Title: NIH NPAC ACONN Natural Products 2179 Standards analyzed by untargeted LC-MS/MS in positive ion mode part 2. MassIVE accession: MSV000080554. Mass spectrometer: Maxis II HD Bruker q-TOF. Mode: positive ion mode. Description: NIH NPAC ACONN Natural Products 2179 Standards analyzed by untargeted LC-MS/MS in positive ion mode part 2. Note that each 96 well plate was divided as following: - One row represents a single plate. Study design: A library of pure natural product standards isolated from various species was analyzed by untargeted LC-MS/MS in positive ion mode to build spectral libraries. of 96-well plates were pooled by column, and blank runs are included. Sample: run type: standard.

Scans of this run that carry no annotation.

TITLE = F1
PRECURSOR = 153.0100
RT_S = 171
# m/z|intensity
97.0064|100
140.9803|92
79.0211|74
123.0049|65
141.9885|48
141.0153|46
122.9691|46
110.0177|37
74.9326|32
78.9965|29
90.9785|27
127.9778|26
108.9896|25
108.9690|24
136.9838|20
140.9621|19
101.0107|17
115.0166|16
120.9842|15
120.0217|15
116.9886|14
138.9701|14
100.9322|13
104.9560|13
104.9960|13
123.9737|13
126.9544|12
125.0002|12

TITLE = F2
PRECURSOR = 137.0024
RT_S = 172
# m/z|intensity
95.0091|100
95.9988|89
86.9927|69
86.0031|52
104.0152|49
77.9874|43
97.0026|8
116.0100|8
108.0140|5
87.9277|4
76.9981|4
125.0102|4
74.0155|3
134.9765|3
78.9930|3
95.0910|3
117.0084|3
105.0011|3
87.9876|3
119.9203|2
120.9604|2
134.9213|2
90.9939|2
108.1438|2
81.9961|2
107.9905|2
90.9468|1

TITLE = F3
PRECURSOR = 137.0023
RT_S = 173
# m/z|intensity
95.0089|100
95.9982|93
86.9927|73
116.0059|44
104.0142|37
86.0028|25
77.9871|22
125.0094|13
102.9532|12
97.0054|7
107.0006|6
100.9909|6
108.9930|4
92.0215|4
112.9816|3
120.9606|3
82.9874|3
94.9852|3
100.0158|3
102.0009|3
87.0405|3
108.0126|3
87.9906|3
109.9845|3
76.9712|3
116.0536|2
118.9470|2
88.0521|2

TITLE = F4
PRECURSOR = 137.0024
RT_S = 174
# m/z|intensity
95.0093|100
104.0140|90
86.9937|83
95.9983|81
77.9871|54
86.0030|34
116.0060|19
76.9977|9
87.9974|8
97.0049|8
105.0050|7
116.9954|6
125.0112|6
85.9814|5
102.0049|4
90.9509|4
107.9840|3
95.1105|3
107.0021|3
102.9700|2
120.9648|2
134.0172|2
87.9293|2
99.9998|2
108.0100|2
106.9819|2
110.1395|2
79.0208|2

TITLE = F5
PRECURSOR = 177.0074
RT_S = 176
# m/z|intensity
95.0089|100
96.0062|45
104.0138|42
86.0029|33
116.0050|22
97.0025|16
118.0005|16
86.9930|14
108.9948|13
117.0047|11
105.0128|11
126.0081|11
125.0106|10
77.9887|9
76.9979|8
146.0073|7
147.0051|7
106.9997|6
87.9975|4
109.9892|4
127.0069|3
107.9979|3
138.9946|2
79.0255|2
98.0038|2
91.0513|2
106.0137|2
99.0071|2

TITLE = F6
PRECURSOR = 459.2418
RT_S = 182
# m/z|intensity
79.0200|100
285.1877|28
331.1922|25
313.1800|22
203.1461|16
173.1339|14
145.1024|13
157.1014|13
119.0852|12
159.1172|12
295.1749|12
345.2073|11
171.1179|11
267.1758|10
239.1795|10
363.2173|9
299.2016|9
131.0477|8
105.0715|8
229.1296|8
186.1349|8
195.1161|8
175.1504|7
107.0849|7
227.0220|7
185.1337|7
147.1153|7
93.0691|7

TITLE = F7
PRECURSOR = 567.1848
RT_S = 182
# m/z|intensity
275.0914|100
155.0353|53
215.0705|43
243.0660|42
105.0328|39
157.0496|36
187.0608|29
125.0584|25
171.0806|22
259.0966|20
137.0252|20
247.0973|14
141.0699|13
128.0642|12
144.0570|11
276.0986|9
127.0409|9
257.0876|9
142.0268|8
121.0659|8
213.0504|8
146.0873|8
159.0788|7
197.0578|7
113.0227|7
129.0709|7
199.0729|7
201.0498|7

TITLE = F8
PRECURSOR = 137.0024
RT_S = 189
# m/z|intensity
95.9987|100
95.0083|99
104.0159|60
86.9933|51
86.0035|32
87.9984|18
77.9864|15
125.0106|14
87.9277|11
97.0040|11
116.0061|7
117.0075|7
99.0099|5
72.9894|5
118.9925|5
108.0116|5
104.9953|4
90.0013|4
86.9466|4
88.9496|3
77.8915|3
97.9964|3
108.9948|3
102.9545|3
88.0865|3
95.0818|2
117.9920|2
96.0254|2

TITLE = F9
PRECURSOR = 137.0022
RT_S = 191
# m/z|intensity
95.0088|100
86.9931|42
95.9978|41
104.0147|35
116.0056|24
77.9861|14
86.0023|8
118.9480|7
107.9922|6
87.9962|5
80.0103|4
109.9848|3
110.9859|3
87.9231|3
97.0019|2
108.9973|2
115.9791|2
90.9497|2
105.0905|2
78.0130|2
105.0458|2
107.9743|1
125.0086|1
102.9531|1
79.0180|1

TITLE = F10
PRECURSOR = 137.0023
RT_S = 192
# m/z|intensity
95.0090|100
86.9931|93
95.9986|80
104.0145|80
86.0036|31
77.9882|28
116.0064|13
125.0117|11
99.0044|7
109.9876|7
118.9935|6
97.0117|5
120.9649|5
120.0024|5
71.0070|4
105.0116|4
88.9962|4
115.9793|4
92.9991|3
98.9822|3
116.9940|3
100.9831|3
105.0489|3
115.0145|3
79.0191|2
76.9975|2
97.8616|2
80.0923|2

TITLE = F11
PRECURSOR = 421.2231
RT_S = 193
# m/z|intensity
111.0450|100
329.1723|20
143.0834|17
173.1018|17
83.0486|15
193.1015|15
311.1660|14
145.1026|14
131.0861|14
421.2244|13
157.0968|12
191.1068|12
265.1592|12
283.1690|11
197.1403|11
155.0837|10
173.1354|10
156.0922|10
183.1184|9
167.0772|8
209.1345|8
168.0972|8
219.1393|8
181.0991|8
347.1913|8
128.0608|8
293.1542|7
208.1270|7

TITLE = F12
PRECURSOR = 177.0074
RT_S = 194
# m/z|intensity
95.0094|100
104.0145|53
116.0068|36
86.0034|35
96.0072|30
117.0033|20
125.0105|16
86.9922|16
97.0056|11
105.0133|10
77.9901|9
87.9946|9
147.0058|9
118.0013|9
126.0079|8
146.0061|6
76.9990|5
107.0014|5
107.9969|3
106.0116|3
109.9934|3
108.9960|3
91.0541|2
134.0145|2
136.9578|2
157.9951|2
90.8856|1
110.9879|1

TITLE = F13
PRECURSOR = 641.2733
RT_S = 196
# m/z|intensity
345.0075|100
405.1968|94
387.1831|87
563.0468|83
563.2634|59
255.0638|50
563.7675|45
259.0638|42
562.0381|40
572.2726|33
203.1783|29
369.1739|29
326.9977|25
386.9982|22
273.0741|22
105.0331|21
351.1628|20
564.0418|18
388.1889|17
156.0565|16
121.1002|15
243.0242|15
541.7805|15
347.0434|15
175.0007|14
572.7710|14
189.0027|14
219.0185|14

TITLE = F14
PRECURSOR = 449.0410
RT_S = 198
# m/z|intensity
329.0358|100
347.0451|76
389.2260|42
105.0360|27
389.0389|26
237.0495|13
107.0866|11
261.1014|11
134.0231|9
193.0481|9
330.0372|9
233.1072|8
275.1688|8
151.9853|8
346.9570|8
219.0225|8
357.1128|7
227.9751|7
402.7030|7
364.9821|7
365.0464|7
390.0404|7
154.9819|7
332.1635|7
243.0953|7
155.0812|6
348.0554|6
247.0062|6

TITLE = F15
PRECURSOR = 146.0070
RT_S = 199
# m/z|intensity
95.0098|100
134.9204|92
77.9823|59
136.9164|54
124.9359|32
70.9555|31
72.9362|31
70.9369|26
86.9953|26
115.9718|24
97.0030|23
116.9200|22
86.0051|20
124.9903|19
137.9436|19
71.9299|18
106.9699|18
90.9485|17
104.0160|15
90.0419|15
141.9457|14
95.9966|13
138.9509|13
119.0624|10

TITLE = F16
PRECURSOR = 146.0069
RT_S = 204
# m/z|intensity
95.0101|100
135.9212|61
134.9168|57
86.0030|49
87.0046|49
118.9047|41
105.0162|39
74.0124|35
99.0077|35
111.0299|35
78.0061|33
72.9335|28
107.9512|23
137.9271|22
106.9228|22
116.9821|21
125.9803|21
136.9550|17
108.9569|16
136.9206|14
116.9080|12
90.9448|8

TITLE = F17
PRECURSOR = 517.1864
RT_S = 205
# m/z|intensity
259.0951|100
227.0704|93
91.0541|91
315.1249|50
265.0824|45
121.0638|43
241.0907|43
115.0420|35
199.0746|32
467.1532|32
250.0629|30
171.0798|29
203.0701|29
195.0782|27
184.0532|24
251.0683|22
499.1696|22
255.1043|22
305.0960|21
355.1171|21
212.0458|21
156.0570|21
155.0512|20
213.0560|20
131.0501|20
485.1602|20
283.1047|19
143.0356|19

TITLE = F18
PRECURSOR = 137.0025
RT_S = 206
# m/z|intensity
86.9923|100
95.0088|98
95.9978|77
104.0149|42
77.9870|24
86.0018|21
116.0064|13
76.9966|11
87.0646|6
103.9962|5
97.0019|5
126.0022|5
114.8971|4
70.9841|4
116.9995|4
69.9862|4
100.0023|4
103.9702|3
82.0163|3
79.0211|3
94.9247|3
79.0052|3
78.0176|3
89.9989|3
87.9933|3
85.0380|3
111.0036|3
99.0033|3

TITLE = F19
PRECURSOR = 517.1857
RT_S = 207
# m/z|intensity
184.0521|100
171.0799|63
131.0525|46
105.0327|33
103.0541|32
215.0709|30
259.0923|30
115.0517|28
311.1704|27
185.0594|26
155.0500|26
148.9875|25
243.0993|25
157.0642|24
143.0306|24
265.0799|24
217.0777|24
379.0745|23
131.0367|23
411.1410|23
295.1100|22
154.9778|21
360.9019|21
128.0641|20
289.1012|20
467.1466|20
251.0891|20
308.1276|19

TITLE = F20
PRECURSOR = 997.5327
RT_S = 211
# m/z|intensity
187.0594|100
127.0383|94
109.0288|90
247.0817|60
437.3434|38
97.0283|34
533.2784|27
203.1781|22
169.0475|21
438.3427|19
455.3517|19
409.3494|17
201.1627|17
129.0578|16
248.0997|14
115.0389|12
81.0340|12
518.2629|12
229.0722|11
111.0433|10
189.1605|9
163.1475|9
207.1742|9
161.1317|9
279.1071|9
301.2315|9
357.1248|8
95.0871|8

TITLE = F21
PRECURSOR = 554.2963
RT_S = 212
# m/z|intensity
329.1751|100
389.1976|54
311.1652|47
203.1440|35
185.1333|21
161.0987|17
283.1673|16
554.2952|16
149.0971|15
301.1799|15
227.1441|15
171.1170|13
347.1812|12
330.1779|11
293.1531|10
537.2782|10
195.1111|10
145.1021|9
131.0862|9
127.0382|9
181.1022|9
175.1501|9
299.1646|9
245.1562|9
199.1453|9
215.1425|8
196.1224|8
231.1028|8

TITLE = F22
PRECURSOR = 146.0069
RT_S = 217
# m/z|intensity
90.9484|100
95.0095|95
104.0134|95
86.9922|94
134.9259|68
124.9926|65
86.0038|60
88.9708|51
77.0012|42
99.0098|37
96.9698|33
136.9134|32
116.9766|31
95.9976|30
70.9564|29
95.9805|29
77.9901|24
116.0064|24
103.8976|22
87.9188|21
137.9321|20
100.9433|20
71.9264|20

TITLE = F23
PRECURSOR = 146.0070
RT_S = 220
# m/z|intensity
95.0084|100
95.9984|81
86.9931|62
104.0150|43
90.9474|29
134.9200|20
77.9908|20
108.9573|14
70.9576|9
136.9165|8
106.9185|7
86.0029|7
80.0134|7
116.0023|7
71.9264|6
125.0071|6
116.9060|5
104.9270|5
135.9202|5
72.9306|5
87.0474|5
116.9733|5
125.9826|5
107.9597|4
117.9732|4
118.9327|4
76.9927|4
99.0027|4

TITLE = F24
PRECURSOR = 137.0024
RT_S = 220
# m/z|intensity
95.0086|100
86.9923|69
95.9982|49
104.0151|44
86.0020|27
77.9861|25
116.0051|14
87.9266|9
118.9419|7
97.0024|6
105.0131|5
88.0498|5
95.0835|4
108.0084|3
108.9772|3
95.1105|3
125.9483|3
94.9204|2
86.9164|2
125.0093|2
71.0646|1
99.0027|1

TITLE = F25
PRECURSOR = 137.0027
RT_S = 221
# m/z|intensity
95.9981|100
95.0089|92
86.9931|80
104.0143|44
86.0049|23
77.9875|22
125.0099|10
97.0044|10
105.0091|7
76.9980|7
101.9974|7
87.9976|7
87.9832|4
116.0081|4
72.9830|3
110.9983|3
120.0758|3
102.9547|3
108.0089|3
100.9816|3
107.9913|3
106.9999|2

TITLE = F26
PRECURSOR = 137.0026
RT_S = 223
# m/z|intensity
95.0094|100
86.9933|100
95.9980|83
104.0146|58
77.9865|28
86.0026|24
116.0058|13
100.0027|6
102.9579|6
87.9286|5
99.0073|5
97.0066|4
87.9770|4
109.9882|4
117.9989|4
119.9256|3
125.0128|3
109.0118|3
100.9370|3
108.0103|3
92.0904|3
94.9132|3
89.1141|2
134.9199|2
86.9401|2
106.9294|2

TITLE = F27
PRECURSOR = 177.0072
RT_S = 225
# m/z|intensity
95.0091|100
104.0144|42
116.0060|39
96.0030|28
117.0033|24
86.0027|19
125.0106|16
105.0119|12
97.0064|11
86.9984|8
76.9983|7
118.0015|7
146.0081|7
108.9938|6
147.0044|6
91.0531|5
107.0008|5
126.0103|4
78.9913|3
87.9979|3
77.9936|3
115.9840|3
78.9810|2
110.9843|2
166.9769|2
97.9932|2
106.0114|2
109.9896|2

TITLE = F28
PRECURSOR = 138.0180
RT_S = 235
# m/z|intensity
96.0061|100
86.9917|60
88.9902|54
97.0078|50
80.0241|47
109.9964|41
79.0213|35
78.9919|33
104.0089|31
91.9828|30
105.0180|30
73.9286|22
98.0479|11
87.9976|10

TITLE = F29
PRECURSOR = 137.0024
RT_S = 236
# m/z|intensity
95.0080|100
95.9983|76
104.0154|71
86.9928|58
116.0059|25
77.9872|17
86.0007|16
88.0006|8
87.0256|7
95.0762|7
88.0772|4
76.9899|4
120.9596|4
105.0034|4
134.9770|4
96.0818|3
108.9935|3
102.9517|2
110.9557|2

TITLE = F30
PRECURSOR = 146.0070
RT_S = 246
# m/z|intensity
95.0097|100
104.0140|59
95.9997|55
86.9926|29
77.9874|18
88.9142|15
88.9697|12
108.9508|11
86.0021|10
90.9460|9
76.9968|8
120.9650|8
91.9584|7
70.9588|7
100.0745|6
71.9290|6
125.0039|6
111.9853|6
116.9046|6
134.9172|6
96.8977|5
75.0629|3
